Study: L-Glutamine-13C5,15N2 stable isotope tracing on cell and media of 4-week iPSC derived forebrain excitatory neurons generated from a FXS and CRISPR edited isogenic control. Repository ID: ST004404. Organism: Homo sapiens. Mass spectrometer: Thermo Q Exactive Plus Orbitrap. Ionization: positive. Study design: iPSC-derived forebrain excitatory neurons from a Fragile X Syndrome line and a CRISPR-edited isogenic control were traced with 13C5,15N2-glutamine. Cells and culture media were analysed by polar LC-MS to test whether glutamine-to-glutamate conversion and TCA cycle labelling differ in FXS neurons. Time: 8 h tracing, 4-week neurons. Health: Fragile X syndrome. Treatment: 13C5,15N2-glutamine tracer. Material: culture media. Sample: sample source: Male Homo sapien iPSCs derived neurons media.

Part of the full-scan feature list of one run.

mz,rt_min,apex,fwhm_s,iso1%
98.072,0.07,1.4e6,7,-
123.056,0.22,1.9e6,9,-
114.067,0.29,1.7e6,20,-
74.097,0.31,3.2e6,26,-
123.056,0.31,2.0e6,42,-
130.159,0.41,1.9e7,33,-
116.071,0.43,2.4e6,43,-
98.072,0.60,2.3e6,49,-
74.097,0.63,3.2e6,9,-
114.067,0.63,1.6e6,7,-
97.076,0.63,1.5e6,113,-
112.087,0.63,1.2e6,118,-
114.067,0.75,1.7e6,22,-
88.076,0.82,3.3e6,10,-
171.149,0.82,2.8e6,16,-
73.077,0.82,1.7e6,107,-
171.149,1.01,2.7e6,7,-
116.071,1.01,2.1e6,7,-
98.072,1.01,1.4e6,9,-
123.056,1.04,1.7e6,7,-
74.097,1.08,3.2e6,23,-
123.056,1.13,1.9e6,52,-
114.067,1.16,1.6e6,9,-
74.097,1.32,2.8e6,13,-
88.076,1.40,3.3e6,14,-
171.113,1.54,1.8e6,42,-
116.144,1.56,1.1e6,35,-
88.076,1.66,3.4e6,9,-
116.144,1.76,1.5e6,10,9
88.076,1.78,3.5e6,21,-
532.355,1.85,1.3e6,10,32
840.574,1.88,2.0e6,7,44
838.559,1.88,1.3e6,9,54
504.324,1.90,3.2e6,9,31
627.535,1.90,1.6e6,9,44
812.544,1.90,1.4e6,9,57
663.454,1.92,1.8e7,10,45
680.480,1.92,8.7e6,10,49
750.543,1.92,2.2e6,14,47
752.558,1.92,2.2e6,24,48
708.512,1.92,2.0e6,11,50
429.373,1.92,1.3e6,10,-
768.554,1.95,2.7e6,24,50
702.213,1.95,2.4e6,10,58
430.380,1.95,2.4e6,9,43
776.232,1.95,2.0e6,10,67
628.195,1.95,2.0e6,11,57
724.528,1.95,1.5e6,17,41
766.537,1.95,1.5e6,23,49
371.101,1.95,1.5e6,13,26
850.251,1.95,1.4e6,11,77
924.269,1.95,1.1e6,9,81
794.568,1.95,1.0e6,14,50
782.569,1.97,1.2e7,17,50
784.584,1.97,1.1e7,18,48
808.585,1.97,7.9e6,16,51
810.600,1.97,7.4e6,17,49
780.554,1.97,3.9e6,16,50
806.569,1.97,2.2e6,13,47
836.616,1.97,1.6e6,14,52
554.176,1.97,1.4e6,11,40
834.600,1.97,1.3e6,16,53
772.584,1.97,1.1e6,21,43
84.620,1.97,1.0e6,21,-
760.585,2.00,4.9e7,24,44
758.569,2.00,2.9e7,18,47
786.600,2.00,1.4e7,24,48
730.538,2.00,1.4e7,16,44
84.509,2.00,2.4e6,18,-
81.394,2.00,2.0e6,18,-
84.285,2.00,1.4e6,16,-
718.538,2.00,1.3e6,23,-
732.554,2.02,4.2e7,21,44
756.553,2.02,7.9e6,17,45
536.165,2.02,5.4e6,17,46
746.568,2.02,2.5e6,24,42
754.537,2.02,2.3e6,16,46
728.522,2.02,1.8e6,16,45
532.384,2.02,1.3e6,13,30
734.568,2.04,1.4e7,28,41
393.286,2.04,1.1e7,11,23
400.306,2.04,6.3e6,11,24
706.538,2.04,6.2e6,21,46
376.259,2.04,5.4e6,11,26
704.523,2.04,3.5e6,16,47
237.112,2.04,1.7e6,11,-
744.553,2.04,1.4e6,26,55
383.279,2.04,1.2e6,13,-
387.180,2.07,7.9e7,10,23
404.206,2.07,3.4e7,10,23
432.238,2.07,1.5e7,10,26
105.070,2.07,1.2e7,10,9
219.138,2.07,1.1e7,16,17
267.123,2.07,7.6e6,10,15
356.279,2.07,6.2e6,8,20
444.332,2.07,5.7e6,11,25
119.049,2.07,5.1e6,11,-
121.065,2.07,4.6e6,10,10
610.184,2.07,3.9e6,28,-
488.358,2.07,3.1e6,10,-
